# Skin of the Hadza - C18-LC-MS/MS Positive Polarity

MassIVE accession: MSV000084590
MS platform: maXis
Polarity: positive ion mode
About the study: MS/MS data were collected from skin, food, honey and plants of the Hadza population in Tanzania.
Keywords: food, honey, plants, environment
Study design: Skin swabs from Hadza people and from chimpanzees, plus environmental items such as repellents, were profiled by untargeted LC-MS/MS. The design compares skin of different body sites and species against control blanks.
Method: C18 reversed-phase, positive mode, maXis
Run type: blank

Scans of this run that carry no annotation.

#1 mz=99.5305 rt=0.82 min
mass | height
87.001 | 1.000
97.026 | 0.587
88.001 | 0.534
88.024 | 0.534
96.009 | 0.376
79.016 | 0.368

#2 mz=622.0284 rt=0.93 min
mass | height
622.032 | 1.000
247.931 | 0.356
547.896 | 0.324
290.920 | 0.293
393.971 | 0.270
274.933 | 0.266
172.095 | 0.261
86.018 | 0.252
352.021 | 0.248
267.940 | 0.243
321.206 | 0.243
291.925 | 0.239
288.933 | 0.225
379.996 | 0.216
537.314 | 0.216
366.895 | 0.212
391.979 | 0.194
291.036 | 0.189
477.997 | 0.189
241.946 | 0.176
246.929 | 0.176
478.968 | 0.171

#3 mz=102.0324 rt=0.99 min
mass | height
79.016 | 1.000
88.021 | 0.855
97.029 | 0.669
84.955 | 0.205
90.018 | 0.183
89.021 | 0.164
100.028 | 0.145
91.028 | 0.132

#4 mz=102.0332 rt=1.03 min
mass | height
88.023 | 1.000
79.016 | 0.844
97.026 | 0.553
100.033 | 0.248
90.014 | 0.209
91.025 | 0.209
84.954 | 0.131
91.048 | 0.085
100.054 | 0.071

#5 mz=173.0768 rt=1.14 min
mass | height
173.080 | 1.000
149.967 | 0.573
155.109 | 0.521
128.988 | 0.513
87.041 | 0.504
150.016 | 0.504
133.934 | 0.487
114.971 | 0.479
131.925 | 0.444
143.999 | 0.393
114.093 | 0.376
127.105 | 0.342
144.967 | 0.325
149.002 | 0.316
149.933 | 0.291
142.965 | 0.265
167.011 | 0.265
84.956 | 0.162
132.006 | 0.103

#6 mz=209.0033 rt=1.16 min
mass | height
185.990 | 1.000
126.973 | 0.620
144.960 | 0.558
170.015 | 0.531
156.984 | 0.522
125.986 | 0.504
149.950 | 0.460
150.069 | 0.460
138.988 | 0.442
139.980 | 0.442
169.969 | 0.425
175.095 | 0.416
193.110 | 0.407
187.063 | 0.398
107.008 | 0.354
209.007 | 0.327
105.065 | 0.310
143.999 | 0.301
189.122 | 0.177
133.082 | 0.159

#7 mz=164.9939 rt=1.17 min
mass | height
141.978 | 1.000
124.086 | 0.837
122.021 | 0.825
137.989 | 0.638
122.974 | 0.625
147.968 | 0.612
154.009 | 0.612
149.078 | 0.562
144.085 | 0.550
146.027 | 0.538
158.996 | 0.513
157.990 | 0.500
148.021 | 0.475
103.978 | 0.450
123.966 | 0.450
138.094 | 0.450
77.101 | 0.262
125.062 | 0.262
154.145 | 0.062

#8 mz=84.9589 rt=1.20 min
mass | height
84.044 | 1.000
84.959 | 0.690

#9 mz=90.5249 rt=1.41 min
mass | height
88.022 | 1.000
79.014 | 0.778
88.974 | 0.120

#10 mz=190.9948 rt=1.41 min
mass | height
167.976 | 1.000
166.984 | 0.414
172.099 | 0.183
163.953 | 0.178
90.903 | 0.160
161.058 | 0.160
125.987 | 0.153
149.967 | 0.153
84.959 | 0.145
169.978 | 0.145
188.857 | 0.145
121.983 | 0.143
150.975 | 0.143
116.964 | 0.138
125.953 | 0.135
127.978 | 0.135
139.982 | 0.135
168.975 | 0.135
144.964 | 0.130
165.978 | 0.128
113.942 | 0.125
141.982 | 0.125

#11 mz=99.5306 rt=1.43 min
mass | height
88.023 | 1.000
97.028 | 0.910
96.011 | 0.647
87.002 | 0.500
79.017 | 0.484
98.018 | 0.467
80.945 | 0.353

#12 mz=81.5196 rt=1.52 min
mass | height
79.018 | 1.000

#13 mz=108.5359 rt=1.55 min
mass | height
96.004 | 1.000
87.007 | 0.877
106.031 | 0.835
90.906 | 0.699
98.010 | 0.397
100.052 | 0.068

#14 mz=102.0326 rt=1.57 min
mass | height
88.024 | 1.000
97.026 | 0.830
84.958 | 0.731
79.018 | 0.403
100.034 | 0.220
77.080 | 0.174
88.089 | 0.157

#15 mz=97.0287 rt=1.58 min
mass | height
96.991 | 1.000
97.072 | 0.792

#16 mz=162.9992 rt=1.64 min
mass | height
139.984 | 1.000
98.944 | 0.288
121.972 | 0.283
84.973 | 0.267
117.969 | 0.246
144.002 | 0.233
118.943 | 0.213
140.989 | 0.179
158.976 | 0.175
97.101 | 0.154
102.971 | 0.137
139.885 | 0.137
141.979 | 0.100
127.007 | 0.050

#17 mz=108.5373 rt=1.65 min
mass | height
98.013 | 1.000
87.003 | 0.983
98.916 | 0.305
106.034 | 0.305

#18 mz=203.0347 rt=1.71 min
mass | height
143.996 | 1.000
179.956 | 0.412
139.983 | 0.372
125.964 | 0.358
144.989 | 0.344
159.987 | 0.331
184.973 | 0.324
194.988 | 0.318
163.940 | 0.311
186.042 | 0.304
156.163 | 0.297
180.016 | 0.297
154.088 | 0.291
179.977 | 0.291
198.132 | 0.291
142.973 | 0.257
164.970 | 0.257
162.010 | 0.250
162.997 | 0.250
200.009 | 0.250
178.978 | 0.236
186.998 | 0.189

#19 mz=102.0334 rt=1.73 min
mass | height
88.022 | 1.000
97.028 | 0.509
79.016 | 0.396
100.034 | 0.173
91.022 | 0.131
99.029 | 0.126
97.009 | 0.122
82.020 | 0.101
84.956 | 0.092
81.110 | 0.056

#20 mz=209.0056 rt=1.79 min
mass | height
184.994 | 1.000
167.978 | 0.860
186.986 | 0.810
172.093 | 0.690
175.101 | 0.550
189.935 | 0.550
185.021 | 0.520
191.181 | 0.480
167.960 | 0.460
193.129 | 0.460
143.994 | 0.450
125.980 | 0.360
185.990 | 0.360
144.054 | 0.260
187.989 | 0.240
114.092 | 0.220
158.207 | 0.050

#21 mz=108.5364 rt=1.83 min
mass | height
98.510 | 1.000
88.023 | 0.568
97.531 | 0.525
88.511 | 0.425
79.014 | 0.374
89.503 | 0.360

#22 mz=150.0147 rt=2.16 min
mass | height
132.006 | 1.000
84.958 | 0.673
104.904 | 0.598
150.013 | 0.551
139.978 | 0.533
97.027 | 0.514
146.027 | 0.290
130.964 | 0.140

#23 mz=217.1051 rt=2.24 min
mass | height
217.106 | 1.000
158.078 | 0.240
84.958 | 0.188
191.010 | 0.185
95.086 | 0.182
174.977 | 0.179
131.973 | 0.162
125.986 | 0.159
176.936 | 0.153
176.024 | 0.150
138.995 | 0.124
115.998 | 0.121
175.024 | 0.118
190.011 | 0.118
194.944 | 0.118
152.117 | 0.116
172.999 | 0.110
172.098 | 0.107
135.964 | 0.104
160.949 | 0.092
151.980 | 0.087
212.971 | 0.087

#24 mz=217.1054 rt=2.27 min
mass | height
217.106 | 1.000
195.048 | 0.454
176.933 | 0.448
192.960 | 0.399
207.090 | 0.399
195.115 | 0.368
194.941 | 0.325
196.133 | 0.319
149.986 | 0.307
177.955 | 0.301
110.061 | 0.294
215.083 | 0.294
176.959 | 0.270
198.000 | 0.245
191.018 | 0.233
113.960 | 0.221
131.974 | 0.221
200.917 | 0.215
178.965 | 0.135
192.941 | 0.080
196.108 | 0.031

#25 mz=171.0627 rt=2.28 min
mass | height
171.063 | 1.000
162.005 | 0.882
142.982 | 0.814
150.015 | 0.644
131.928 | 0.577
149.940 | 0.577
132.004 | 0.509
145.969 | 0.305
154.920 | 0.085

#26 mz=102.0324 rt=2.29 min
mass | height
88.022 | 1.000
97.028 | 0.586
79.016 | 0.541
82.022 | 0.162
89.022 | 0.154
87.939 | 0.135
92.057 | 0.135
100.032 | 0.135
84.963 | 0.109
90.912 | 0.064
89.056 | 0.048

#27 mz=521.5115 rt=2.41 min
mass | height
507.497 | 1.000
291.033 | 0.530
204.053 | 0.522
498.499 | 0.478
519.247 | 0.452
213.884 | 0.435
301.984 | 0.426
420.813 | 0.417
95.008 | 0.409
425.767 | 0.409
394.804 | 0.391
520.000 | 0.391
482.810 | 0.374
250.907 | 0.365
305.203 | 0.322
414.957 | 0.322
425.381 | 0.322
476.154 | 0.304
276.883 | 0.278
286.055 | 0.278
346.979 | 0.278
509.997 | 0.278

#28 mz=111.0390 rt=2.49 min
mass | height
97.028 | 1.000
99.015 | 0.935
88.021 | 0.647
98.020 | 0.582
87.002 | 0.541
100.034 | 0.443
90.946 | 0.328
97.087 | 0.197
79.012 | 0.188

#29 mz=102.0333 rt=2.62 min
mass | height
88.023 | 1.000
79.017 | 0.538
97.028 | 0.396
100.036 | 0.196
84.958 | 0.146
91.022 | 0.060
79.078 | 0.041

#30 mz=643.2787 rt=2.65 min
mass | height
643.279 | 1.000
468.036 | 0.380
283.120 | 0.374
477.000 | 0.337
386.161 | 0.331
384.174 | 0.325
615.617 | 0.325
311.164 | 0.319
481.193 | 0.319
338.952 | 0.307
172.090 | 0.295
508.516 | 0.289
400.950 | 0.271
474.008 | 0.271
324.855 | 0.265
242.114 | 0.259
342.158 | 0.259
429.244 | 0.259
499.198 | 0.259
545.414 | 0.259
626.667 | 0.259
542.207 | 0.253

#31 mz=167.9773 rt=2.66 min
mass | height
167.979 | 1.000
84.957 | 0.767
125.989 | 0.384
163.996 | 0.274
148.057 | 0.222
133.985 | 0.218
106.975 | 0.214
123.988 | 0.207
155.072 | 0.203
102.975 | 0.199
144.999 | 0.199
116.965 | 0.184
127.046 | 0.184
139.980 | 0.173
143.990 | 0.173
105.978 | 0.169
82.945 | 0.154
121.966 | 0.154
146.000 | 0.154
149.971 | 0.154
130.978 | 0.143
100.989 | 0.113

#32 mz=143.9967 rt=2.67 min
mass | height
84.956 | 1.000
109.025 | 0.785
111.035 | 0.624
143.997 | 0.613
120.978 | 0.495
125.984 | 0.484
122.021 | 0.473
127.075 | 0.462
124.951 | 0.409
98.951 | 0.387
127.111 | 0.312

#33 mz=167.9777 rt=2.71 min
mass | height
84.960 | 1.000
167.976 | 0.890
144.966 | 0.772
86.965 | 0.485
116.968 | 0.485
152.996 | 0.463
126.972 | 0.434
118.961 | 0.427
154.970 | 0.419
124.081 | 0.331
125.989 | 0.323
98.951 | 0.302
130.967 | 0.279
149.965 | 0.243
155.025 | 0.243
162.007 | 0.235
143.996 | 0.177
84.974 | 0.147
151.043 | 0.132
155.986 | 0.132

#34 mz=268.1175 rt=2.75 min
mass | height
186.112 | 1.000
239.159 | 0.448
244.887 | 0.448
259.911 | 0.425
110.011 | 0.403
190.955 | 0.336
219.904 | 0.336
101.057 | 0.328
87.045 | 0.306
204.010 | 0.299
245.956 | 0.299
162.109 | 0.276
223.938 | 0.269
194.075 | 0.231
234.152 | 0.224
133.105 | 0.194
187.115 | 0.194

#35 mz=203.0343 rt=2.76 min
mass | height
97.991 | 1.000
162.007 | 0.750
144.099 | 0.558
145.931 | 0.558
140.987 | 0.500
101.055 | 0.490
171.098 | 0.481
84.956 | 0.423
181.005 | 0.414
157.949 | 0.404
144.996 | 0.385
157.999 | 0.375
114.964 | 0.365
130.085 | 0.346
145.015 | 0.279
180.025 | 0.279
131.085 | 0.212
169.127 | 0.212
112.975 | 0.135

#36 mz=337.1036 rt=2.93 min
mass | height
228.933 | 1.000
234.027 | 0.969
179.042 | 0.954
210.986 | 0.954
81.067 | 0.922
248.920 | 0.860
227.885 | 0.782
257.870 | 0.782
151.126 | 0.672
158.084 | 0.656
204.993 | 0.625
236.981 | 0.625
260.039 | 0.609
289.840 | 0.563
290.893 | 0.547
315.933 | 0.547
295.175 | 0.485
205.013 | 0.328
314.313 | 0.328
211.009 | 0.313
238.041 | 0.313
316.029 | 0.156

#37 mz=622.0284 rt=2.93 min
mass | height
622.031 | 1.000
478.016 | 0.358
451.496 | 0.292
356.963 | 0.271
232.985 | 0.262
397.323 | 0.258
393.968 | 0.249
373.974 | 0.240
288.922 | 0.236
332.920 | 0.236
476.899 | 0.236
458.834 | 0.223
247.924 | 0.214
394.969 | 0.210
453.822 | 0.197
165.003 | 0.192
540.180 | 0.192
287.944 | 0.188
456.979 | 0.188
506.782 | 0.183
348.966 | 0.179
541.020 | 0.175

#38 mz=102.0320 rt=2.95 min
mass | height
88.022 | 1.000
97.027 | 0.686
79.017 | 0.569
84.958 | 0.369
85.027 | 0.219
102.035 | 0.200
100.036 | 0.188
90.015 | 0.175
100.014 | 0.169
98.030 | 0.166
77.002 | 0.145
91.024 | 0.132
97.122 | 0.114

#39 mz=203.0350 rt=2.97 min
mass | height
162.006 | 1.000
143.994 | 0.723
170.002 | 0.540
141.055 | 0.489
144.104 | 0.453
142.063 | 0.445
144.985 | 0.394
84.959 | 0.380
163.009 | 0.365
180.014 | 0.358
192.988 | 0.321
162.966 | 0.270
109.099 | 0.226
116.974 | 0.212
186.109 | 0.146
162.127 | 0.117

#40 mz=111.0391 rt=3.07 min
mass | height
97.029 | 1.000
88.024 | 0.814
77.999 | 0.734
99.012 | 0.613
98.004 | 0.492
79.018 | 0.476
91.026 | 0.476
87.004 | 0.371
101.047 | 0.363
100.130 | 0.266

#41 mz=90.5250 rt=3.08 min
mass | height
88.021 | 1.000
85.518 | 0.352
90.524 | 0.262

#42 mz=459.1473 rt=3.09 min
mass | height
241.068 | 1.000
161.975 | 0.364
209.003 | 0.312
457.009 | 0.301
358.896 | 0.289
303.173 | 0.283
378.830 | 0.283
185.118 | 0.272
256.868 | 0.266
241.137 | 0.260
335.039 | 0.249
379.008 | 0.249
159.066 | 0.225
382.263 | 0.225
186.112 | 0.214
417.300 | 0.202
341.864 | 0.197
242.076 | 0.185
435.245 | 0.173
331.887 | 0.168
241.097 | 0.162
347.074 | 0.162

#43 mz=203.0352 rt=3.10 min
mass | height
162.008 | 1.000
97.990 | 0.808
181.959 | 0.635
98.987 | 0.596
155.981 | 0.529
180.992 | 0.529
149.984 | 0.519
142.987 | 0.510
198.136 | 0.490
119.961 | 0.481
143.994 | 0.461
163.006 | 0.442
101.956 | 0.433
199.017 | 0.433
160.979 | 0.423
170.044 | 0.404
182.977 | 0.394
184.986 | 0.394
140.980 | 0.365
180.017 | 0.346
159.063 | 0.308
84.959 | 0.173

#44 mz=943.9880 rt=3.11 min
mass | height
943.982 | 1.000
809.840 | 0.496
921.999 | 0.496
614.250 | 0.470
587.939 | 0.427
633.927 | 0.427
448.909 | 0.410
588.730 | 0.393
756.846 | 0.350
766.139 | 0.333
802.958 | 0.333
885.257 | 0.333
616.780 | 0.316
765.105 | 0.316
418.889 | 0.299
502.694 | 0.299
723.613 | 0.291
930.901 | 0.273
457.931 | 0.265
542.770 | 0.256
606.210 | 0.256
784.273 | 0.256

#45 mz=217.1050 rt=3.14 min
mass | height
217.103 | 1.000
130.971 | 0.460
112.073 | 0.421
200.923 | 0.413
134.951 | 0.397
82.026 | 0.389
122.014 | 0.357
172.098 | 0.357
171.986 | 0.341
159.068 | 0.333
193.007 | 0.333
88.960 | 0.310
199.988 | 0.310
198.011 | 0.302
158.082 | 0.294
176.978 | 0.262
195.946 | 0.262
194.943 | 0.230
175.853 | 0.175
204.137 | 0.063
120.982 | 0.040
134.826 | 0.040

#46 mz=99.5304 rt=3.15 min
mass | height
97.029 | 1.000
88.021 | 0.931
98.010 | 0.496

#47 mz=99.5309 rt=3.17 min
mass | height
97.028 | 1.000
91.030 | 0.623
98.016 | 0.442
88.022 | 0.370
88.007 | 0.333
87.004 | 0.319
96.011 | 0.159

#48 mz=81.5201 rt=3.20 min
mass | height
79.016 | 1.000
79.517 | 0.394

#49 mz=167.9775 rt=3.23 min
mass | height
84.959 | 1.000
149.972 | 0.935
89.060 | 0.753
125.988 | 0.742
162.010 | 0.720
144.962 | 0.667
167.980 | 0.634
139.051 | 0.570
139.981 | 0.570
107.954 | 0.548
163.009 | 0.506
125.089 | 0.484
143.998 | 0.473
108.942 | 0.452
144.993 | 0.387
121.969 | 0.333
145.969 | 0.333
82.936 | 0.054

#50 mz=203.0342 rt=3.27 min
mass | height
162.008 | 1.000
180.020 | 0.840
97.989 | 0.588
143.995 | 0.504
178.980 | 0.443
203.034 | 0.420
159.071 | 0.412
144.991 | 0.397
160.990 | 0.389
130.084 | 0.374
163.001 | 0.366
134.993 | 0.359
163.970 | 0.321
193.868 | 0.313
197.022 | 0.313
181.008 | 0.305

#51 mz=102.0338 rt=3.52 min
mass | height
88.022 | 1.000
79.017 | 0.747
97.032 | 0.220
89.019 | 0.193
102.033 | 0.177
84.936 | 0.163
100.008 | 0.140
84.957 | 0.137
100.028 | 0.123
91.026 | 0.070

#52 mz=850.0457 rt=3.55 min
mass | height
807.997 | 1.000
850.055 | 0.682
491.900 | 0.500
256.971 | 0.492
615.173 | 0.447
172.033 | 0.432
451.978 | 0.432
574.030 | 0.409
359.941 | 0.402
152.932 | 0.371
340.913 | 0.371
721.451 | 0.371
359.967 | 0.333
543.962 | 0.326
544.023 | 0.326
544.343 | 0.326
740.799 | 0.311
808.994 | 0.311
501.021 | 0.303
586.900 | 0.303
203.062 | 0.288
308.958 | 0.280

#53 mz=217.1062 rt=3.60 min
mass | height
217.105 | 1.000
143.115 | 0.299
153.949 | 0.289
194.973 | 0.289
199.949 | 0.289
211.989 | 0.289
148.968 | 0.284
159.088 | 0.264
188.095 | 0.254
175.097 | 0.244
179.953 | 0.229
170.996 | 0.224
199.106 | 0.224
158.079 | 0.209
80.949 | 0.204
141.004 | 0.179
198.958 | 0.060

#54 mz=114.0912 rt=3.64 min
mass | height
114.092 | 1.000
112.033 | 0.119

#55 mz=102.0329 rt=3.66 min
mass | height
88.022 | 1.000
79.016 | 0.533
97.027 | 0.524
91.030 | 0.224
98.030 | 0.178
93.901 | 0.135
88.100 | 0.049

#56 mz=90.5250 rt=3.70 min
mass | height
88.022 | 1.000
79.017 | 0.243
89.002 | 0.127
87.863 | 0.097

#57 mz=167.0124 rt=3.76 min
mass | height
143.998 | 1.000
124.089 | 0.570
145.065 | 0.404
84.960 | 0.372
81.957 | 0.359
137.056 | 0.359
162.008 | 0.327
125.093 | 0.289
149.965 | 0.263
126.948 | 0.244
125.990 | 0.218
142.985 | 0.218
125.018 | 0.179

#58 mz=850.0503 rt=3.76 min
mass | height
850.051 | 1.000
808.000 | 0.964
695.971 | 0.673
704.929 | 0.618
809.015 | 0.609
268.123 | 0.555
776.451 | 0.555
623.293 | 0.545
453.947 | 0.536
574.764 | 0.464
655.974 | 0.455
454.926 | 0.436
319.930 | 0.418
329.975 | 0.418
436.749 | 0.418
489.135 | 0.418
508.382 | 0.400
584.966 | 0.400
739.334 | 0.400
639.278 | 0.382
669.826 | 0.373
707.270 | 0.373

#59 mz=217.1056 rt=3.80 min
mass | height
217.106 | 1.000
183.036 | 0.257
175.011 | 0.253
98.985 | 0.230
213.161 | 0.222
108.091 | 0.199
190.964 | 0.172
201.087 | 0.165
169.992 | 0.157
195.124 | 0.138
214.053 | 0.057
194.966 | 0.034
195.883 | 0.019

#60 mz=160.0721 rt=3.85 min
mass | height
143.999 | 1.000
129.020 | 0.979
134.006 | 0.837
148.983 | 0.755
158.010 | 0.714
115.977 | 0.469

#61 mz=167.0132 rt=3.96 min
mass | height
143.997 | 1.000
162.034 | 1.000
148.057 | 0.885
116.967 | 0.872
139.983 | 0.744
151.988 | 0.692
102.971 | 0.615
121.029 | 0.615
84.957 | 0.590
107.957 | 0.590
125.069 | 0.577
116.986 | 0.551
124.087 | 0.487
149.865 | 0.474
119.970 | 0.423
162.006 | 0.398
125.989 | 0.372
162.865 | 0.359
145.934 | 0.141

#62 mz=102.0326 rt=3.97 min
mass | height
88.023 | 1.000
97.028 | 0.628
79.018 | 0.609
98.032 | 0.189
87.873 | 0.158
90.901 | 0.075
99.112 | 0.073
98.083 | 0.070

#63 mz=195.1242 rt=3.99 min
mass | height
136.078 | 1.000
195.124 | 0.763
193.127 | 0.489
93.069 | 0.467
97.989 | 0.444
98.983 | 0.385
140.995 | 0.355
179.056 | 0.326
164.072 | 0.304
114.969 | 0.296
124.964 | 0.296
131.001 | 0.296
154.970 | 0.289
154.078 | 0.259
193.066 | 0.244
137.075 | 0.230
170.973 | 0.200
136.178 | 0.119
